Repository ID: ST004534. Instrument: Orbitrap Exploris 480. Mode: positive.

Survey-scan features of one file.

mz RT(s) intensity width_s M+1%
628.406 67 1.8e5 7 -
640.189 67 1.8e5 9 -
610.610 67 1.7e5 9 -
640.406 67 1.7e5 9 -
631.857 67 1.7e5 6 -
641.622 67 1.6e5 9 -
629.244 67 1.8e6 9 -
613.271 67 4.0e5 9 -
632.348 67 2.9e5 9 -
636.554 67 2.6e5 9 -
610.427 67 1.7e5 9 -
647.262 67 1.5e5 5 -
642.276 67 1.5e5 7 -
614.570 68 2.0e6 9 -
640.505 68 5.7e5 9 -
605.399 68 5.6e5 9 -
635.284 68 3.3e5 9 -
608.633 68 3.1e5 9 -
620.883 68 2.8e5 9 -
648.628 68 2.4e5 9 -
641.536 68 2.0e5 9 -
637.829 68 1.8e5 6 -
614.875 68 1.7e5 9 -
612.472 68 1.7e5 7 -
614.840 68 1.6e5 8 -
603.390 68 1.6e5 8 -
619.438 68 1.4e5 4 -
607.565 69 3.4e6 9 -
648.558 69 1.8e6 9 -
609.257 69 1.6e6 9 -
627.533 69 7.2e5 9 -
609.472 69 4.4e5 9 -
629.587 69 3.9e5 9 -
617.621 69 3.4e5 9 -
617.185 69 2.0e5 9 -
641.441 69 2.0e5 9 -
608.600 69 1.9e5 8 -
603.354 69 1.5e5 9 -
602.521 69 2.0e6 9 -
613.557 69 8.5e5 9 -
631.526 69 7.4e5 9 37
646.545 69 4.7e5 9 -
624.369 69 4.5e5 9 -
603.314 69 4.0e5 9 48
621.581 69 3.1e5 9 -
641.404 69 1.8e5 9 -
619.469 69 1.8e5 6 -
620.502 69 1.8e5 7 -
636.417 69 1.4e5 9 -
608.394 70 1.8e7 9 -
649.464 70 6.4e6 9 -
628.374 70 5.0e6 9 52
616.582 70 4.4e6 9 24
605.509 70 1.9e6 9 -
631.239 70 8.0e5 9 -
644.493 70 7.3e5 9 -
600.393 70 6.0e5 9 -
633.579 70 5.8e5 9 -
613.590 70 5.3e5 9 -
629.314 70 5.2e5 9 -
632.491 70 4.7e5 9 -
647.401 70 4.5e5 4 -
639.186 70 4.1e5 9 -
621.482 70 3.6e5 9 -
619.287 70 3.6e5 9 -
622.614 70 3.1e5 9 59
639.606 70 3.1e5 9 -
613.340 70 2.7e5 9 -
638.479 70 2.7e5 9 -
640.537 70 2.7e5 9 -
602.588 70 2.7e5 9 -
617.372 70 2.6e5 9 -
603.604 70 2.3e5 9 -
609.362 70 2.3e5 5 -
638.644 70 2.0e5 9 -
629.443 70 1.8e5 4 -
638.606 70 1.7e5 9 -
601.444 70 1.6e5 9 -
605.549 71 4.3e6 9 -
616.499 71 1.5e6 9 -
641.509 71 1.3e6 9 44
637.304 71 9.5e5 9 -
633.481 71 7.2e5 9 -
635.596 71 6.0e5 9 -
609.424 71 5.5e5 9 -
619.311 71 3.9e5 9 -
646.257 71 3.9e5 9 -
647.530 71 3.3e5 9 -
616.070 71 2.3e5 9 -
615.432 71 2.1e5 9 -
641.366 71 1.6e5 5 -
663.548 73 5.2e5 9 -
655.302 73 5.2e5 9 -
667.463 74 4.7e5 9 -
651.226 74 2.4e5 5 -
654.570 74 3.0e5 9 -
671.535 74 1.7e5 4 -
682.596 75 3.0e5 9 -
679.478 75 2.5e5 8 -
656.384 76 2.9e5 9 -
663.377 77 9.4e5 9 67
663.358 77 3.0e5 4 -
665.220 77 2.7e5 8 -
673.625 77 2.4e5 6 -
663.390 77 7.9e5 5 59
674.462 77 6.1e5 9 -
663.628 77 4.0e5 9 -
675.351 77 2.8e5 4 -
661.612 77 2.1e5 9 -
688.445 78 1.4e6 9 22
662.540 78 8.8e5 9 -
656.582 78 8.6e5 9 47
676.601 78 3.5e5 9 -
683.542 79 2.7e6 9 -
693.562 79 1.1e6 9 51
663.336 79 3.9e5 9 -
684.612 79 3.6e5 9 -
681.426 79 3.4e5 9 -
666.618 79 1.5e6 9 -
659.286 79 4.9e5 9 -
660.524 79 3.8e5 9 -
656.306 79 3.3e5 9 -
675.466 79 2.8e5 9 -
672.526 79 2.2e5 8 -
688.575 80 1.6e6 9 -
689.569 80 1.3e6 9 -
663.514 80 1.3e6 9 -
655.381 80 7.1e5 9 -
674.587 80 6.7e5 9 -
684.202 80 5.4e5 9 -
668.620 80 5.0e5 9 -
651.554 80 3.2e5 9 -
667.490 80 2.5e5 4 -
664.456 81 1.0e8 9 -
687.441 81 8.6e6 9 -
694.494 81 3.4e6 9 44
679.420 81 2.1e6 9 48
685.552 81 1.3e6 9 45
675.599 81 9.3e5 9 -
666.536 81 5.8e5 9 -
670.444 81 5.0e5 9 -
670.561 81 4.8e5 9 -
682.485 81 4.8e5 9 -
673.339 81 3.1e5 9 -
749.115 83 1.6e5 4 -
735.491 84 1.8e5 7 -
724.524 84 2.0e5 9 -
716.653 84 1.7e5 9 -
744.491 84 1.7e5 9 -
718.604 85 2.2e5 9 -
741.922 85 1.9e5 9 51
730.604 85 1.5e5 9 -
703.631 86 3.6e5 7 -
743.432 86 2.7e5 9 -
708.362 86 1.8e5 9 -
746.565 87 2.0e5 9 -
710.559 87 1.6e5 9 -
717.387 87 1.6e5 6 -
702.536 88 4.1e5 9 -
720.491 88 2.4e5 9 -
746.635 88 2.1e5 9 -
715.544 88 2.0e5 9 -
717.638 88 1.6e5 9 -
723.486 89 3.5e5 8 -
722.475 89 2.7e5 5 -
747.571 89 2.0e5 9 -
746.213 89 1.9e5 9 -
704.622 89 1.5e5 9 -
736.539 89 2.1e5 9 46
733.935 89 1.7e5 9 -
736.578 90 4.1e5 9 42
729.597 90 3.3e5 9 -
707.540 90 3.2e5 9 -
716.553 90 3.1e5 9 -
740.671 90 3.0e5 9 -
709.557 90 2.9e5 9 -
722.551 90 2.6e5 9 42
747.495 90 2.5e5 9 -
711.922 90 2.3e5 9 -
735.442 90 2.1e5 9 -
737.450 90 2.1e5 9 -
746.357 90 1.9e5 9 -
744.117 90 1.6e5 9 127
711.541 91 6.3e5 7 -
708.510 91 4.0e5 9 -
726.512 91 3.2e5 9 -
729.527 91 1.7e5 9 -
748.616 91 1.5e5 9 -
763.603 93 7.5e6 9 -
761.304 93 1.3e6 9 -
766.690 93 1.2e6 9 63
775.244 93 1.0e6 9 -
761.649 93 6.2e5 9 -
772.300 94 2.2e6 9 -
772.582 94 1.3e6 9 -
774.437 94 1.2e6 9 -
775.494 94 9.2e5 9 -
756.324 94 7.6e5 9 -
753.472 94 6.9e5 9 -
778.330 94 6.2e5 9 -
